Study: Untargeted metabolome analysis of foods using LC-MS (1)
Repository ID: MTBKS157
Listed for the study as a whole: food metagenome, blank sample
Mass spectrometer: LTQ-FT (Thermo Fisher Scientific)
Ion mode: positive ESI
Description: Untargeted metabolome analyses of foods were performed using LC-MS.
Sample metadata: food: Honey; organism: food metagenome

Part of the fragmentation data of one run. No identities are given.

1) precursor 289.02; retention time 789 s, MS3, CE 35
MINOR [<10%]:
160.714, 199.217
MODERATE [10-50%]:
128.947, 181.168, 223.303, 241.049, 253.149
MAJOR [>50%]:
271.156

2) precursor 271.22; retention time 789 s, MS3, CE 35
MODERATE [10-50%]:
99.244, 183.100, 235.233, 253.207
MAJOR [>50%]:
139.086, 193.053, 195.038, 207.016, 225.187, 240.849, 243.044

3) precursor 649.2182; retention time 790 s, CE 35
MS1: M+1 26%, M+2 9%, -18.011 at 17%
MINOR [<10%]:
214.151, 246.985, 254.177, 256.761, 362.182, 379.042, 441.065, 528.471, 529.135, 621.073
MODERATE [10-50%]:
206.223, 469.228
MAJOR [>50%]:
325.013

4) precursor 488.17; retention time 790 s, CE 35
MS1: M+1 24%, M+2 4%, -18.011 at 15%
MINOR [<10%]:
144.913, 259.127, 271.017, 469.381
MODERATE [10-50%]:
288.812, 290.018, 470.179
MAJOR [>50%]:
324.912, 325.920

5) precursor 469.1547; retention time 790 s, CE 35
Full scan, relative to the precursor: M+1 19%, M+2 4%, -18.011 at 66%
MODERATE [10-50%]:
153.026, 274.124, 371.091, 372.932, 397.092, 408.211, 433.297, 447.520, 452.690
MAJOR [>50%]:
270.987, 288.968, 325.215, 451.132, 460.144

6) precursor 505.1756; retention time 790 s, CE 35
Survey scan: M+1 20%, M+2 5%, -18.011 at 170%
MODERATE [10-50%]:
218.061, 287.825, 290.011, 301.968, 317.896, 343.326, 344.134, 378.239, 460.692, 470.069
MAJOR [>50%]:
325.241, 326.034, 487.439, 488.248

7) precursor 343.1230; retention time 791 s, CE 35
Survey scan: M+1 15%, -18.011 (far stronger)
MINOR [<10%]:
283.134
MODERATE [10-50%]:
125.078, 126.933, 199.064, 223.140, 228.982, 253.140, 277.000, 288.837, 297.181, 301.128, 306.975, 315.262
MAJOR [>50%]:
325.070

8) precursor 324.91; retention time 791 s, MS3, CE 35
MODERATE [10-50%]:
315.135
MAJOR [>50%]:
160.069, 168.028, 286.055, 289.117

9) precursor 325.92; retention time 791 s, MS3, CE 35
MODERATE [10-50%]:
233.873, 272.128
MAJOR [>50%]:
282.155, 289.806

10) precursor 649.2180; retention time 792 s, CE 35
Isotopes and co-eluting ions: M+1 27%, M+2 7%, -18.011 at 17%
MINOR [<10%]:
271.085, 306.855, 331.236, 406.040, 595.263, 612.979, 631.441
MODERATE [10-50%]:
288.980
MAJOR [>50%]:
324.985

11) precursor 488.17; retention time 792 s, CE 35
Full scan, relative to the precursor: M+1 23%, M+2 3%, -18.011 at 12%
MINOR [<10%]:
270.967, 306.965, 307.963, 450.891, 451.797, 469.202, 470.200
MODERATE [10-50%]:
288.773, 289.894
MAJOR [>50%]:
324.972, 326.010

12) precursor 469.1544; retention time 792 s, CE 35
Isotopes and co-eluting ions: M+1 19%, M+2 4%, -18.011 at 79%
MINOR [<10%]:
269.767, 361.124, 418.456, 432.371
MODERATE [10-50%]:
270.971, 307.018, 324.899, 403.126, 415.115, 460.329
MAJOR [>50%]:
288.932, 451.193

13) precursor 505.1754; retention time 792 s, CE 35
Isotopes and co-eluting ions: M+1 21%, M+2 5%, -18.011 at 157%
MINOR [<10%]:
358.986
MODERATE [10-50%]:
265.765, 288.931, 307.163, 324.918, 357.995, 369.330, 437.170, 442.088, 444.500, 477.986
MAJOR [>50%]:
344.250, 487.403, 488.368

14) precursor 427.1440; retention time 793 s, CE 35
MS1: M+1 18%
MINOR [<10%]:
210.883, 231.082, 259.127, 261.300, 327.224
MODERATE [10-50%]:
264.304, 265.030, 299.167, 301.359, 319.382, 325.253, 373.146, 410.335
MAJOR [>50%]:
408.857

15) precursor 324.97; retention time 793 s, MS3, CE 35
MODERATE [10-50%]:
144.901, 246.964, 252.759, 258.954, 271.037, 307.119
MAJOR [>50%]:
289.016

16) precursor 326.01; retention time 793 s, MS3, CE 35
MODERATE [10-50%]:
144.927, 163.849, 259.893, 272.125
MAJOR [>50%]:
224.066, 290.047

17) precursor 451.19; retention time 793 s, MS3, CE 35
MODERATE [10-50%]:
241.071, 274.210, 433.151
MAJOR [>50%]:
307.251, 409.449

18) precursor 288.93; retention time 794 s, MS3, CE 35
MAJOR [>50%]:
271.383

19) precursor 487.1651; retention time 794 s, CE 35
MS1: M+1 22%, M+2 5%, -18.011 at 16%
MINOR [<10%]:
162.850, 271.921, 397.130, 452.323, 470.411
MODERATE [10-50%]:
288.988, 289.817
MAJOR [>50%]:
324.940, 325.935

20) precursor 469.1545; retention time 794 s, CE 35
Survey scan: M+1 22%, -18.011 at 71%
MODERATE [10-50%]:
223.260, 324.985, 398.364, 408.906, 415.123, 423.396, 432.779, 460.307
MAJOR [>50%]:
287.108, 289.048, 306.876, 359.029, 381.174, 451.166

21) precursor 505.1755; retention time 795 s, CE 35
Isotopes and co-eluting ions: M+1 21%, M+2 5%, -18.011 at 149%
MINOR [<10%]:
214.262, 264.085, 290.233, 327.351, 344.122, 440.202, 488.574
MODERATE [10-50%]:
188.211, 305.141, 326.113, 343.379, 416.213
MAJOR [>50%]:
325.149, 487.740

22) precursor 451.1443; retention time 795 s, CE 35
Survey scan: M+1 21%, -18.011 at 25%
MINOR [<10%]:
126.985, 184.980, 222.902, 243.133, 397.054, 432.512
MODERATE [10-50%]:
162.942, 212.979, 253.152, 270.915, 415.128, 433.205
MAJOR [>50%]:
241.070, 289.052

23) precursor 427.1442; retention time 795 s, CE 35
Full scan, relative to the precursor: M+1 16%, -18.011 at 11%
MODERATE [10-50%]:
246.826, 294.151, 357.077, 381.245, 383.249, 384.278, 391.059, 408.272
MAJOR [>50%]:
264.903, 409.160

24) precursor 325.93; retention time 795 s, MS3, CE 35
MODERATE [10-50%]:
126.965, 164.143, 250.347
MAJOR [>50%]:
290.002

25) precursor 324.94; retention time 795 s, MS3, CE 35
MAJOR [>50%]:
307.132

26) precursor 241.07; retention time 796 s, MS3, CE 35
MINOR [<10%]:
101.025, 114.949, 145.065, 155.275, 173.040
MODERATE [10-50%]:
83.013, 96.890, 98.923, 127.117, 162.893, 180.944
MAJOR [>50%]:
195.024, 207.498, 213.007

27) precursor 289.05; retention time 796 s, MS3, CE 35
MODERATE [10-50%]:
109.022, 145.252, 154.971, 172.882, 184.951, 200.911, 212.985, 253.166, 270.228
MAJOR [>50%]:
271.088

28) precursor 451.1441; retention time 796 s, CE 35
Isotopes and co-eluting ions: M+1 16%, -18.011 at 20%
MINOR [<10%]:
258.809, 391.302, 397.028, 414.939
MODERATE [10-50%]:
144.932, 162.903, 185.027, 212.952, 225.119, 252.938, 433.242
MAJOR [>50%]:
241.069, 271.012, 288.983

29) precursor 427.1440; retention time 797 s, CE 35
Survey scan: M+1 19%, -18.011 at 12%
MINOR [<10%]:
145.021, 177.010, 228.066
MODERATE [10-50%]:
198.972, 238.282, 246.773, 263.115, 324.872, 336.979, 343.064, 373.294, 390.975, 409.305
MAJOR [>50%]:
264.935

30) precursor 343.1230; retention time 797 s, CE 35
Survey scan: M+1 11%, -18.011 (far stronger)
MODERATE [10-50%]:
134.855, 192.969, 207.027, 208.108, 250.083, 257.065, 258.962, 271.295, 282.297, 289.131, 315.242, 323.247
MAJOR [>50%]:
324.212, 325.022
